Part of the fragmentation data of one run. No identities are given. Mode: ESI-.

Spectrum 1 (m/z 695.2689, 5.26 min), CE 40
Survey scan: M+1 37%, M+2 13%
[116.0507,33]
[172.1580,17]
[203.0826,100]
[300.9842,40]
[375.2907,20]
[491.1811,24]

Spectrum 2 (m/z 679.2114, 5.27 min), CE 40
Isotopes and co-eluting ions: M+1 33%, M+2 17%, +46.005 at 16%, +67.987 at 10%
[55.0408,25]
[89.0237,24]
[134.0367,47]
[160.0171,59]
[175.0415,89]
[193.0524,100]
[300.9958,65]
[679.2088,54]

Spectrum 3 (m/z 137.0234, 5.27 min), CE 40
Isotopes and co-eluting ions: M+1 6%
[53.2553,16]
[92.6822,17]
[137.0234,100]

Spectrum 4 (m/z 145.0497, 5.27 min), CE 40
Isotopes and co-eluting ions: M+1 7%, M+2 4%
[62.4245,90]
[77.5543,83]
[78.7517,83]
[80.2697,91]
[85.2191,100]
[85.2645,84]
[93.6385,91]
[96.6485,90]
[108.1809,96]
[135.8391,99]

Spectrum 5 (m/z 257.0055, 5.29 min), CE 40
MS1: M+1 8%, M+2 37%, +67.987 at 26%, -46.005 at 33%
[68.9949,9]
[70.9930,9]
[78.9996,22]
[90.9938,9]
[91.0000,21]
[92.9957,31]
[103.0000,24]
[104.9958,23]
[111.0064,21]
[113.0018,11]
[123.0063,15]
[125.0029,22]
[128.9957,33]
[129.0162,8]
[132.9901,31]
[133.0083,6]
[140.9961,6]
[142.9934,16]
[144.9917,6]
[149.0225,7]
[152.9960,46]
[160.9879,6]
[162.9997,8]
[168.9930,9]
[173.0026,50]
[188.9988,12]
[192.9913,8]
[193.0090,59]
[209.0067,7]
[213.0155,30]
[216.7541,21]
[216.9944,15]
[227.0371,7]
[236.9994,28]
[242.0604,11]
[257.0065,100]

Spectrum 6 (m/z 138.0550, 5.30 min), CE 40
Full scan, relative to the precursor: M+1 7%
[56.1989,68]
[58.1248,73]
[62.3880,96]
[86.1613,77]
[96.4637,65]
[112.9938,69]
[123.0323,100]
[138.0554,89]

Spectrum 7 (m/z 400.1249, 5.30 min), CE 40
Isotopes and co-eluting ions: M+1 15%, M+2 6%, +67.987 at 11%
[59.0097,2]
[59.0130,4]
[78.0339,6]
[79.8913,3]
[89.0237,3]
[114.8558,3]
[122.0237,100]
[136.0393,66]
[164.0361,9]
[217.0288,19]
[300.9799,7]
[400.1246,71]

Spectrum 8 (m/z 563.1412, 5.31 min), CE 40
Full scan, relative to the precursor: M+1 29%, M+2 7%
[93.0343,1]
[117.0343,2]
[135.0453,1]
[149.0243,1]
[161.0251,1]
[203.0372,1]
[236.2191,1]
[282.0583,1]
[283.0648,1]
[295.0662,2]
[296.0730,2]
[297.0770,9]
[300.9720,2]
[301.0132,1]
[307.0648,1]
[309.0797,1]
[311.0614,2]
[323.0612,2]
[325.0710,4]
[328.0629,1]
[337.0768,2]
[353.0206,1]
[353.0668,24]
[355.0874,1]
[365.0681,3]
[383.0774,17]
[395.0827,2]
[413.0406,1]
[413.0960,3]
[425.0942,2]
[443.0959,4]
[473.1109,4]
[503.1292,1]
[563.1405,100]

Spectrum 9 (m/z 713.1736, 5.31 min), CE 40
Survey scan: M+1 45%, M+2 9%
[73.0897,19]
[300.9760,99]
[301.0179,33]
[333.1282,22]
[425.0887,84]
[496.7654,20]
[545.1324,100]
[555.7244,19]
[711.1093,41]

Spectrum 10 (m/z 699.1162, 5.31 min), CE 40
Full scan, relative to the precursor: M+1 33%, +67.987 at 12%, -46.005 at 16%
[68.0321,18]
[184.1418,17]
[300.9852,100]
[471.1598,18]
[508.2434,17]
[563.1407,43]

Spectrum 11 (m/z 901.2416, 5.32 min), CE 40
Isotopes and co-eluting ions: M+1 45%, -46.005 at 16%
[75.9968,25]
[300.9736,100]
[301.0140,49]
[829.7120,36]

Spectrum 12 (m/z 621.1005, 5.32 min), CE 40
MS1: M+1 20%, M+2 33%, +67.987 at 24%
[63.0511,18]
[83.8936,18]
[300.9954,100]
[304.8558,19]
[395.2763,21]
[479.3964,21]
[563.1486,78]

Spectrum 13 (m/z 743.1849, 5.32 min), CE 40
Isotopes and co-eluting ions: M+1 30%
[159.8678,11]
[201.7964,12]
[284.1588,12]
[300.9909,100]
[382.7636,12]
[425.0901,16]
[432.4750,12]
[475.4519,13]
[507.4899,12]
[545.1380,18]
[604.4625,13]
[633.1015,12]
[709.7993,13]
[710.2586,18]
[710.3845,13]

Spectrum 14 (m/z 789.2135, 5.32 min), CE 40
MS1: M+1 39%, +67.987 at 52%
[62.5055,21]
[76.9810,22]
[79.5054,22]
[83.8233,25]
[95.6201,24]
[97.4887,29]
[146.2280,25]
[221.5414,55]
[221.5632,41]
[300.9921,100]

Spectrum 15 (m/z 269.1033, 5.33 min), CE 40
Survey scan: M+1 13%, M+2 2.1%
[69.0333,7]
[95.0498,1]
[107.0500,1]
[109.0283,2]
[109.0657,1]
[111.0447,1]
[122.0367,1]
[124.0522,1]
[125.0597,9]
[133.0648,2]
[135.0819,1]
[137.0611,1]
[139.0753,4]
[144.0582,2]
[147.0803,5]
[148.0535,2]
[151.0755,16]
[159.0806,4]
[161.0601,3]
[161.0959,4]
[162.0685,1]
[163.0757,3]
[163.1116,3]
[164.0852,1]
[164.9978,1]
[165.0912,10]
[173.0621,2]
[174.0696,1]
[177.0912,20]
[188.0861,2]
[189.0914,10]
[207.1020,17]
[217.8899,1]
[217.9164,2]
[225.1127,6]
[269.1030,100]

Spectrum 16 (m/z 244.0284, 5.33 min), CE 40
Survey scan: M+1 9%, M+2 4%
[64.9695,3]
[72.0078,6]
[79.9562,13]
[80.9640,7]
[95.9749,36]
[118.0650,19]
[147.0442,26]
[164.0484,1]
[164.0708,73]
[175.9600,1]
[198.0243,2]
[213.8503,17]
[226.0193,3]
[244.0285,100]

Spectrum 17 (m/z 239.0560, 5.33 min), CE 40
[87.0045,8]
[94.9931,8]
[96.9598,11]
[102.9564,11]
[115.0001,15]
[116.9957,9]
[125.0016,6]
[128.9969,8]
[135.0053,46]
[136.0171,13]
[137.0244,8]
[142.9944,7]
[149.0607,7]
[150.0313,88]
[151.0021,9]
[151.0385,18]
[154.9932,10]
[155.0113,26]
[165.0551,24]
[170.9890,14]
[171.0673,16]
[175.0030,8]
[175.0201,22]
[178.9959,13]
[179.0365,12]
[180.0443,9]
[190.9951,10]
[198.9815,17]
[199.0020,11]
[209.0453,46]
[213.8455,59]
[213.8707,6]
[218.9893,15]
[219.0106,17]
[224.0342,7]
[239.0592,100]

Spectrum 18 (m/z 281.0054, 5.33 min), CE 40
[96.9590,43]
[113.0207,9]
[116.9958,8]
[120.9907,9]
[128.9962,17]
[132.9912,12]
[133.0267,10]
[136.0164,10]
[137.0041,10]
[144.9915,12]
[148.0520,21]
[151.0393,20]
[152.9978,12]
[156.9915,17]
[157.0095,19]
[164.9976,11]
[176.9980,15]
[177.0180,13]
[179.0138,9]
[192.9937,11]
[193.0513,7]
[194.9883,10]
[197.0050,22]
[197.0241,9]
[201.1148,10]
[211.0038,9]
[212.9993,7]
[213.0802,7]
[217.0111,10]
[217.0314,7]
[232.9859,7]
[237.0771,9]
[240.9950,14]
[261.0020,10]
[263.1018,8]
[281.0054,100]

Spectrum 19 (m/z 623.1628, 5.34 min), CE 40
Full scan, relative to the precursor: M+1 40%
[134.0375,5]
[266.7884,5]
[269.0482,12]
[287.1721,5]
[297.0435,6]
[298.0501,11]
[300.9678,11]
[301.0103,17]
[327.0565,15]
[341.0669,25]
[563.1478,8]
[623.1629,100]

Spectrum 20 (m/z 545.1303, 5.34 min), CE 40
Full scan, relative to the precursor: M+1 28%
[59.0130,1]
[93.0342,1]
[117.0334,10]
[173.0236,4]
[185.0264,2]
[187.0406,2]
[189.0208,1]
[203.0365,1]
[215.0374,3]
[217.0161,2]
[217.8949,4]
[217.9207,2]
[300.9705,1]
[301.0084,1]
[305.0465,4]
[306.0592,3]
[307.0614,6]
[323.0574,1]
[335.0563,15]
[365.0669,8]
[386.0338,1]
[396.1065,1]
[425.0883,81]
[455.1062,3]
[545.1299,100]

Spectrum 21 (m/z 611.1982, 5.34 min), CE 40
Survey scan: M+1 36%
[59.9855,31]
[99.1258,29]
[149.0244,52]
[159.1476,29]
[175.0043,31]
[177.0205,100]
[190.0274,73]
[192.0430,51]
[196.9288,37]
[205.0517,67]
[223.0632,67]
[265.0739,95]
[295.0842,35]
[300.9842,95]
[325.0961,38]
[539.3967,36]
[611.2010,60]

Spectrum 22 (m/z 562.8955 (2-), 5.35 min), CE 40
[117.0347,3]
[135.0446,2]
[161.0258,3]
[191.0371,4]
[203.0370,4]
[282.0531,6]
[283.0610,7]
[295.0612,9]
[296.0684,12]
[297.0769,48]
[300.9786,7]
[307.0661,5]
[309.0822,4]
[311.0551,8]
[323.0561,9]
[324.0691,4]
[325.0714,21]
[328.0607,6]
[335.0625,4]
[337.0723,12]
[351.0554,2]
[353.0192,3]
[353.0668,100]
[355.0879,3]
[365.0677,18]
[383.0774,80]
[395.0776,10]
[407.0830,3]
[413.0875,14]
[425.0882,10]
[443.0981,25]
[473.1087,22]
[485.1125,2]
[503.1181,8]
[545.1389,4]
[710.2520,3]

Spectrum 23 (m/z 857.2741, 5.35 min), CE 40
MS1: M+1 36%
[89.0452,19]
[149.0244,31]
[164.0483,28]
[190.0276,45]
[205.0524,58]
[216.0266,98]
[216.0537,100]
[223.0641,22]
[300.9845,55]
[435.9449,24]
[589.2453,22]

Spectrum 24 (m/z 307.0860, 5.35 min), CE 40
[59.0127,27]
[71.0126,5]
[87.0081,3]
[89.0236,3]
[96.9590,77]
[101.0238,3]
[102.9563,6]
[116.9953,6]
[119.0340,3]
[119.0496,3]
[128.9970,4]
[152.9474,3]
[152.9969,3]
[154.9935,3]
[159.0062,5]
[178.9945,2]
[179.0128,4]
[182.9890,7]
[189.0197,5]
[195.0068,3]
[196.0380,3]
[202.9955,4]
[218.9894,4]
[223.0007,5]
[227.1293,26]
[239.0580,3]
[263.0182,3]
[286.9992,4]
[288.9924,3]
[300.9801,17]
[307.0889,100]

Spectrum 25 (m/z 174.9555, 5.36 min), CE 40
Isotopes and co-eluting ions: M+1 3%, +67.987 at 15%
[85.0647,2]
[87.0075,1]
[90.9987,1]
[99.0040,1]
[101.0233,3]
[102.9701,1]
[111.0048,1]
[113.0598,2]
[118.9652,31]
[126.9991,3]
[129.0910,2]
[134.9878,1]
[135.0059,1]
[146.9603,100]
[146.9879,2]
[147.0053,1]
[147.0440,2]
[154.9925,7]
[160.0157,2]
[160.0520,1]
[160.9762,4]
[174.9555,17]

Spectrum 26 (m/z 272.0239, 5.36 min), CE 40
[74.0240,2]
[75.0277,2]
[96.9602,3]
[108.0454,3]
[116.0506,5]
[117.0542,6]
[128.0854,2]
[134.0249,4]
[135.0332,7]
[136.0413,6]
[137.0491,5]
[138.9703,2]
[143.0470,4]
[143.0702,3]
[149.0614,3]
[160.0965,2]
[164.0727,5]
[168.9812,2]
[190.0527,2]
[192.0660,100]
[203.0848,3]
[204.0273,25]
[204.0856,32]
[214.9366,20]
[226.0677,10]
[228.0298,2]
[272.0232,57]

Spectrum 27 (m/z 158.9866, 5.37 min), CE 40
[59.0128,3]
[62.9880,4]
[68.9945,54]
[70.9937,2]
[70.9983,5]
[71.0132,3]
[73.0077,4]
[73.0288,4]
[75.0043,2]
[86.9878,3]
[86.9926,11]
[90.9979,8]
[91.0187,2]
[92.9946,100]
[95.0113,3]
[97.0652,4]
[99.0085,2]
[102.9875,26]
[110.9885,2]
[111.0054,14]
[113.0238,2]
[114.9875,7]
[115.0764,2]
[116.0715,3]
[117.0751,7]
[118.9935,7]
[119.0130,3]
[129.0194,3]
[130.9827,85]
[131.0499,2]
[138.9833,3]
[138.9995,17]
[139.0201,5]
[144.0029,2]
[144.0581,2]
[158.9888,44]

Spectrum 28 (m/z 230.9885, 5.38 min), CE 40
[59.0126,9]
[92.9950,4]
[94.9935,5]
[99.0048,5]
[102.9992,4]
[114.9994,4]
[116.9946,37]
[118.9936,4]
[127.0003,7]
[127.0763,5]
[128.9976,7]
[135.0058,4]
[136.9854,4]
[142.9946,7]
[144.9896,9]
[147.0056,13]
[153.0925,4]
[154.9913,11]
[161.0061,5]
[163.0017,7]
[166.9935,6]
[167.0135,5]
[168.9922,5]
[170.9901,4]
[171.0074,5]
[182.9872,44]
[184.9517,5]
[187.0207,5]
[190.9955,15]
[191.0144,5]
[202.9949,4]
[210.9838,33]
[211.0032,16]
[211.0210,4]
[217.1433,15]
[230.9905,100]

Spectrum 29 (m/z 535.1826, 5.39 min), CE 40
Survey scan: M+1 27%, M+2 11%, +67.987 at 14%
[108.0212,1]
[109.0290,2]
[121.0296,2]
[123.0455,1]
[134.0376,1]
[146.0380,2]
[147.0444,5]
[148.0521,3]
[150.0332,2]
[158.0380,1]
[159.0446,4]
[160.0521,14]
[161.0602,8]
[163.0411,3]
[164.0488,2]
[173.0615,1]
[175.0757,15]
[177.0550,4]
[178.0627,6]
[192.0811,2]
[193.0533,1]
[193.0878,2]
[214.2710,3]
[283.1009,1]
[284.1059,4]
[299.1291,5]
[301.0070,2]
[329.0757,3]
[329.1396,100]
[373.1275,5]
[491.1929,7]

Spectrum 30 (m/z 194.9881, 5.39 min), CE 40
[99.0042,1]
[106.9928,1]
[107.0491,1]
[108.0204,2]
[111.0040,2]
[116.9946,3]
[122.0363,2]
[123.0442,2]
[126.9992,5]
[128.9949,4]
[130.9916,100]
[134.9877,1]
[136.0156,47]
[137.0236,2]
[144.9895,1]
[147.0053,3]
[150.0314,44]
[151.0392,6]
[151.0753,1]
[154.9938,5]
[165.0198,5]
[165.0550,36]
[166.9922,5]
[175.0004,8]
[180.0058,4]
[180.0422,14]
[194.9871,13]

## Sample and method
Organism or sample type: Triticum aestivum
Acquired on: Thermo Q Exactive HF-X Orbitrap
Extract: 80% methanol
Material: grain
Method: negative polarity, C18
Strain: Zhengmai 7698
Run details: sample source: wheat grains; cultivar: ZM7698
Data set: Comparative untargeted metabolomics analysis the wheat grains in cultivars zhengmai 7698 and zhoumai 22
